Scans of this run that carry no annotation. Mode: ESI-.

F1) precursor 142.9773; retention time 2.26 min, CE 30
[79.0667,43]; [142.9773,100]

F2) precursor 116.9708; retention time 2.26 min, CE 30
[99.9241,100]; [101.9722,11]

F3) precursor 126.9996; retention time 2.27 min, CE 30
[77.9124,97]; [118.5021,100]

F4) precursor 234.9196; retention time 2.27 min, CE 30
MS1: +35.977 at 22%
[174.9542,3]; [201.8916,3]; [214.9128,21]; [216.9093,56]; [234.9197,100]

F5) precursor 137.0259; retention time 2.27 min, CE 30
[76.9685,9]; [94.9789,100]; [128.2668,8]

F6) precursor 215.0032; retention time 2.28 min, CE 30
[92.0492,2]; [93.0522,3]; [138.0375,3]; [139.0411,2]; [142.9951,2]; [143.9983,3]; [147.0996,15]; [149.1149,31]; [154.9458,100]; [158.0064,2]; [172.9564,17]; [176.9466,2]; [196.9920,10]; [203.2130,2]

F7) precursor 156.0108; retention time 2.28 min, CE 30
[78.9716,4]; [79.9794,2]; [92.0489,44]; [156.0108,100]

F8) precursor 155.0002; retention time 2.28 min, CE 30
[72.9342,22]; [72.9913,100]

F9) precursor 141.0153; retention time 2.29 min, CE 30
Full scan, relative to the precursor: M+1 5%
[86.7459,100]; [138.1618,85]

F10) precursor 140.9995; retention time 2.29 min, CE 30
[81.8100,100]; [137.0872,100]

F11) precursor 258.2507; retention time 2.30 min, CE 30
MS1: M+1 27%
[258.2507,100]

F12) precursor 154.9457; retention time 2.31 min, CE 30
[72.9914,1]; [154.9457,100]

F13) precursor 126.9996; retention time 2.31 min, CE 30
[73.0327,97]; [80.8263,90]; [84.8211,98]; [101.9572,100]

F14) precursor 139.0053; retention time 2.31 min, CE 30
[85.8869,5]; [96.9585,100]; [139.0054,27]

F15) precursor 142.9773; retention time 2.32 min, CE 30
[82.3629,53]; [114.2189,50]; [142.9772,100]

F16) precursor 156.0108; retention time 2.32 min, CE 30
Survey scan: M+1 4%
[78.9717,1]; [79.9795,2]; [92.0489,44]; [156.0108,100]

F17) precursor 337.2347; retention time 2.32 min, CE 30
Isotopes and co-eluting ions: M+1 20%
[254.9060,15]; [255.2078,1]; [255.2318,100]; [274.8801,1]; [318.8885,3]; [337.2349,15]

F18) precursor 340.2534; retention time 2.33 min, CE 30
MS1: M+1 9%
[130.9114,1]; [203.2168,1]; [258.2507,100]; [258.2743,1]; [263.9747,1]; [340.2526,20]

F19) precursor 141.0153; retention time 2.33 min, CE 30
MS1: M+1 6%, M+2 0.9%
[113.8079,91]; [118.3304,90]; [125.4469,100]; [126.8342,96]

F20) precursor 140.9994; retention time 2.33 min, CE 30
[73.5189,90]; [89.0259,100]; [97.1338,82]

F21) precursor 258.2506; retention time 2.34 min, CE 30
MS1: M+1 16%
[258.1846,1]; [258.2506,100]

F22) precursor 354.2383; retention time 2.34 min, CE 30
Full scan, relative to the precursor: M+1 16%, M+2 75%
[191.0548,2]; [203.2243,2]; [255.2312,13]; [256.2349,34]; [258.2507,100]; [270.9191,2]

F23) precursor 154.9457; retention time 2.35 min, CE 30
[72.9911,1]; [154.9457,100]

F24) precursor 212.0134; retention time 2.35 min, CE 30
[92.0490,32]; [136.0420,26]; [141.0000,34]; [146.0958,51]; [148.1116,100]; [156.0109,26]

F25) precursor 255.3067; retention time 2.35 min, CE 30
[255.1682,1]; [255.2317,100]; [255.2961,1]; [255.3122,1]

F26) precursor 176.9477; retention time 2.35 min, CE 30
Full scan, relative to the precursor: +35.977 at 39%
[76.9684,2]; [94.9787,10]; [156.9413,100]; [158.9369,9]; [176.9475,18]

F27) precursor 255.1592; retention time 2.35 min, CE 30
[198.8921,100]

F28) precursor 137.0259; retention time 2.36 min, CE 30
[76.8398,7]; [76.9688,9]; [94.9788,100]; [101.9478,7]; [112.1579,7]; [116.4285,7]

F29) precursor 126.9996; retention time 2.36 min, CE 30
[82.9899,100]

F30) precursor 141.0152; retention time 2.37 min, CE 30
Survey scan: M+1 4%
[101.8428,88]; [118.5518,100]

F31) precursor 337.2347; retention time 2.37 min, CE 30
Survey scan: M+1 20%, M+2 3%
[254.9056,8]; [255.2318,100]; [337.2350,16]

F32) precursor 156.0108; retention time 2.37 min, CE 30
[78.9718,2]; [79.9794,3]; [92.0489,49]; [137.1806,1]; [156.0108,100]

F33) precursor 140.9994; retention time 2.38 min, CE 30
[75.5130,100]

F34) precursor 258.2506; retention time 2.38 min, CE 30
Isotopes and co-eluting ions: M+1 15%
[200.7379,1]; [258.2507,100]

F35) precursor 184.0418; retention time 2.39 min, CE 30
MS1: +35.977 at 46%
[76.9683,5]; [101.1316,2]; [129.0592,2]; [166.0312,12]; [182.0270,2]; [184.0419,100]

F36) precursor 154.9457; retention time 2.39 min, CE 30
[72.9913,1]; [107.9342,1]; [154.9457,100]

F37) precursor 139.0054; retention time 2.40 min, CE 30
[96.9585,100]; [110.0463,5]; [111.8605,5]; [139.0054,29]

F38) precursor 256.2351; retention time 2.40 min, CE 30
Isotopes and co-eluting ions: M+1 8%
[155.9450,1]; [184.0423,1]; [256.2353,100]

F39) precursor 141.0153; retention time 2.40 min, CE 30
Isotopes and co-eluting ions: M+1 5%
[93.7672,100]; [120.2188,92]; [123.4193,88]

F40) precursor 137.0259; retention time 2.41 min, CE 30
[75.0289,8]; [75.6920,10]; [76.9684,14]; [94.9787,100]; [108.3978,9]

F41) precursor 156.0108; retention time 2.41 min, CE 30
[78.9715,3]; [79.9296,1]; [79.9797,4]; [92.0489,44]; [151.0462,1]; [156.0108,100]

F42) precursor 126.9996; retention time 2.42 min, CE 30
[72.6729,92]; [89.0254,94]; [106.1907,100]; [106.1990,94]

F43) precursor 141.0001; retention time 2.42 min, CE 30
[74.9987,100]; [85.1752,82]; [125.9494,94]

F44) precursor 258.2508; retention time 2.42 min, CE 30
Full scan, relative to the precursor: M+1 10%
[76.9695,2]; [180.1254,2]; [218.8216,2]; [258.2509,100]

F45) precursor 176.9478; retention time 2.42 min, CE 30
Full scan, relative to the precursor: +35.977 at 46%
[76.9687,3]; [94.9789,20]; [112.8751,1]; [156.9414,100]; [158.9379,7]; [174.9543,2]; [176.9482,17]

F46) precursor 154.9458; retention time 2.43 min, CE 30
[72.9915,1]; [154.9457,100]

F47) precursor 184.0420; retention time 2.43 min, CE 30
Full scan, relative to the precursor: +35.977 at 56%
[76.9684,8]; [166.0309,10]; [184.0420,100]

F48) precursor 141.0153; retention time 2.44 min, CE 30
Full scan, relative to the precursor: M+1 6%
[121.4464,99]; [141.0189,100]

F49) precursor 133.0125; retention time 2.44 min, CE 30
[71.0120,19]; [83.6333,15]; [115.0018,100]; [127.6545,11]; [133.0128,17]

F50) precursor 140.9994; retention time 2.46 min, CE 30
[98.4234,100]; [107.7877,90]

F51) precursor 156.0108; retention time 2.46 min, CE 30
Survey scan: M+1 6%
[78.9715,2]; [79.9796,1]; [92.0489,43]; [93.0327,1]; [130.9472,1]; [156.0108,100]

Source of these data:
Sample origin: Homo sapiens
MS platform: Thermo Q Exactive Plus Orbitrap
Preparation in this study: 20 uL jejunum supernatant, biphasic liquid-liquid extraction; HILIC and CSH LC-MS/MS in positive and negative modes on Q Exactive Plus; MS-DIAL processing.
Material: jejunum lumen supernatant
Time: time point 1
Method: CSH, negative mode
Sample: factor: Time point 1
Title: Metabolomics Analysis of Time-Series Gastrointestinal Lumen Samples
